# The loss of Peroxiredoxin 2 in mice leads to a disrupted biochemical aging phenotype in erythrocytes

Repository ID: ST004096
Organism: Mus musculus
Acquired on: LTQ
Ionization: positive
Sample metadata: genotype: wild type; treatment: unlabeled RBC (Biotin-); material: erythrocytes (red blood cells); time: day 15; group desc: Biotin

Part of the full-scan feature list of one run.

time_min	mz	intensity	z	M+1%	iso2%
5.28	751.5	8.2e4	-	-	-
5.28	748.2	7.8e4	-	-	-
5.28	750.3	7.5e4	-	-	-
5.28	436.8	7.4e4	-	-	-
5.28	756.9	7.0e4	1	72	-
5.28	867.3	5.7e4	-	-	-
5.28	788.5	5.1e4	1	59	-
5.28	762.2	4.0e4	-	-	-
5.28	228.3	3.1e4	-	-	-
5.28	756.1	3.1e4	-	-	-
5.28	738.7	3.0e4	-	-	-
5.28	672.5	2.8e4	-	-	-
5.28	869.1	2.8e4	-	-	-
5.28	123.2	2.7e4	-	-	-
5.28	518.0	2.6e4	-	-	-
5.28	577.4	1.8e4	-	-	-
5.28	597.5	1.5e4	-	-	-
5.28	156.4	1.2e4	-	-	-
5.28	752.3	6.8e4	-	-	-
5.28	865.2	5.8e4	-	-	-
5.28	227.2	5.8e4	-	-	-
5.28	328.4	5.7e4	-	-	-
5.28	283.2	5.1e4	-	-	-
5.28	552.3	4.1e4	-	-	-
5.28	224.2	3.9e4	-	-	-
5.28	577.8	3.5e4	-	-	-
5.28	759.9	3.3e4	-	-	-
5.28	212.2	3.0e4	-	-	-
5.28	159.2	3.0e4	-	-	-
5.28	153.2	2.7e4	-	-	-
5.28	463.5	2.2e4	-	-	-
5.28	640.7	1.6e4	-	-	-
5.28	113.2	1.3e4	-	-	-
5.29	440.2	9.0e4	-	-	-
5.29	438.8	8.1e4	-	-	-
5.29	839.1	6.6e4	-	-	-
5.29	427.2	6.2e4	-	-	-
5.29	289.3	6.2e4	-	-	-
5.29	824.4	5.7e4	-	-	-
5.29	712.8	5.6e4	-	-	-
5.29	296.0	5.3e4	-	-	-
5.29	805.1	4.5e4	-	-	-
5.29	830.1	4.4e4	-	-	-
5.29	717.5	3.9e4	-	-	-
5.29	688.3	3.9e4	-	-	-
5.29	874.6	3.8e4	-	-	-
5.29	573.5	2.9e4	-	-	-
5.29	495.0	2.9e4	-	-	-
5.29	218.2	2.3e4	-	-	-
5.29	794.5	2.1e4	-	-	-
5.29	635.4	1.8e4	-	-	-
5.29	226.2	1.7e4	-	-	-
5.29	596.3	1.6e4	-	-	-
5.29	508.3	1.4e4	-	-	-
5.29	530.2	1.4e4	-	-	-
5.30	295.2	8.2e4	-	-	-
5.30	713.6	7.6e4	-	-	-
5.30	481.3	5.3e4	-	-	-
5.30	808.9	4.7e4	1	76	-
5.30	773.6	2.7e4	-	-	-
5.30	699.8	2.4e4	-	-	-
5.30	602.1	2.2e4	-	-	-
5.30	554.4	2.2e4	-	-	-
5.30	250.3	2.1e4	-	-	-
5.30	387.3	7.0e4	-	-	-
5.30	723.1	6.6e4	1	73	-
5.30	802.5	5.8e4	-	-	-
5.30	453.4	5.7e4	-	-	-
5.30	732.2	5.0e4	-	-	-
5.30	795.7	4.2e4	-	-	-
5.30	720.1	4.0e4	-	-	-
5.30	726.9	3.7e4	-	-	-
5.30	722.0	3.4e4	-	-	-
5.30	294.2	3.2e4	-	-	-
5.30	493.3	3.0e4	-	-	-
5.30	799.3	2.7e4	-	-	-
5.30	606.4	2.6e4	-	-	-
5.30	736.6	2.6e4	-	-	-
5.30	233.3	2.3e4	-	-	-
5.30	690.6	2.2e4	-	-	-
5.30	706.0	2.1e4	-	-	-
5.30	560.4	2.0e4	-	-	-
5.30	553.3	1.8e4	-	-	-
5.30	740.4	1.8e4	-	-	-
5.31	728.7	9.5e4	1	51	28
5.31	256.4	7.9e4	-	-	-
5.31	336.6	6.3e4	-	-	-
5.31	305.2	6.2e4	-	-	-
5.31	244.2	4.9e4	-	-	-
5.31	697.2	4.2e4	1	72	-
5.31	744.6	3.8e4	-	-	-
5.31	851.4	3.1e4	-	-	-
5.31	551.2	3.0e4	-	-	-
5.31	741.6	2.8e4	-	-	-
5.31	696.2	2.8e4	-	-	-
5.31	898.2	2.3e4	-	-	-
5.31	845.8	1.7e4	-	-	-
5.31	589.3	1.6e4	-	-	-
5.31	557.7	1.5e4	-	-	-
5.31	889.4	1.4e4	-	-	-
5.32	476.2	9.4e4	-	-	-
5.32	829.4	7.7e4	-	-	-
5.32	630.4	5.7e4	-	-	-
5.32	519.3	3.7e4	-	-	-
5.32	124.2	2.7e4	-	-	-
5.32	865.9	2.6e4	-	-	-
5.32	547.5	2.5e4	-	-	-
5.32	686.5	2.3e4	-	-	-
5.32	804.4	2.2e4	-	-	-
5.32	531.5	2.2e4	-	-	-
5.32	191.2	2.1e4	-	-	-
5.32	532.5	2.0e4	-	-	-
5.32	842.3	1.8e4	-	-	-
5.32	669.6	1.8e4	-	-	-
5.32	835.2	9.9e4	1	66	-
5.32	574.2	8.6e4	1	48	-
5.32	291.3	5.9e4	-	-	-
5.32	299.3	4.5e4	-	-	-
5.32	608.1	3.2e4	-	-	-
5.32	430.3	3.1e4	-	-	-
5.32	542.2	3.1e4	-	-	-
5.32	482.5	3.1e4	-	-	-
5.32	492.0	3.0e4	-	-	-
5.32	734.0	2.9e4	-	-	-
5.32	240.2	2.8e4	-	-	-
5.32	562.5	2.6e4	-	-	-
5.32	526.6	2.5e4	-	-	-
5.32	179.1	2.5e4	-	-	-
5.32	493.7	2.2e4	-	-	-
5.32	158.2	1.9e4	-	-	-
5.33	475.8	8.8e4	-	-	-
5.33	702.4	5.6e4	1	69	-
5.33	378.2	4.8e4	-	-	-
5.33	340.4	3.8e4	-	-	-
5.33	728.2	3.8e4	-	-	-
5.33	705.5	3.4e4	-	-	-
5.33	670.4	2.7e4	-	-	-
5.33	225.2	2.6e4	-	-	-
5.33	711.3	2.4e4	-	-	-
5.33	817.2	2.3e4	-	-	-
5.33	536.1	1.8e4	-	-	-
5.33	848.7	1.7e4	-	-	-
5.33	685.6	1.6e4	-	-	-
5.34	522.5	6.5e4	-	-	-
5.34	835.8	5.2e4	-	-	-
5.34	778.3	4.4e4	-	-	-
5.34	819.6	3.9e4	-	-	-
5.34	665.3	3.5e4	-	-	-
5.34	634.6	2.7e4	-	-	-
5.34	739.6	2.1e4	-	-	-
5.34	143.1	1.7e4	-	-	-
5.34	193.2	1.7e4	-	-	-
5.34	381.3	9.4e4	-	-	-
5.34	824.6	9.2e4	-	-	-
5.34	827.6	7.9e4	-	-	-
5.34	743.6	6.9e4	-	-	-
5.34	806.9	6.6e4	-	-	-
5.34	803.6	6.4e4	-	-	-
5.34	828.2	5.9e4	-	-	-
5.34	807.8	5.8e4	1	61	-
5.34	822.5	5.6e4	-	-	-
5.34	505.8	5.6e4	-	-	-
5.34	104.2	5.0e4	-	-	-
5.34	393.2	4.8e4	-	-	-
5.34	293.2	4.7e4	-	-	-
5.34	759.3	4.6e4	-	-	-
5.34	286.2	4.5e4	-	-	-
5.34	839.6	4.2e4	-	-	-
5.34	646.3	4.1e4	-	-	-
5.34	818.6	4.0e4	-	-	-
5.34	511.4	4.0e4	-	-	-
5.34	666.3	3.4e4	-	-	-
5.34	186.2	3.4e4	-	-	-
5.34	374.1	3.1e4	-	-	-
5.34	577.4	2.9e4	-	-	-
5.34	534.3	2.6e4	-	-	-
5.34	667.5	2.6e4	-	-	-
5.34	663.2	2.4e4	-	-	-
5.34	687.8	2.3e4	-	-	-
5.34	616.5	2.2e4	-	-	-
5.34	561.7	1.9e4	-	-	-
5.34	100.2	1.7e4	-	-	-
5.34	699.4	1.7e4	-	-	-
5.35	432.4	6.8e4	-	-	-
5.35	506.3	6.7e4	-	-	-
5.35	756.4	5.6e4	-	-	-
5.35	437.3	4.9e4	-	-	-
5.35	758.5	3.8e4	-	-	-
5.35	820.6	3.4e4	-	-	-
5.35	733.4	2.9e4	-	-	-
5.35	668.4	2.7e4	-	-	-
5.35	766.4	2.0e4	-	-	-
5.35	735.6	1.7e4	-	-	-
5.36	805.6	6.9e4	-	-	-
5.36	824.1	6.7e4	-	-	-
5.36	461.4	5.9e4	-	-	-
5.36	547.2	4.6e4	-	-	-
5.36	439.3	4.5e4	-	-	-
5.36	842.6	4.1e4	-	-	-
5.36	484.2	3.9e4	-	-	-
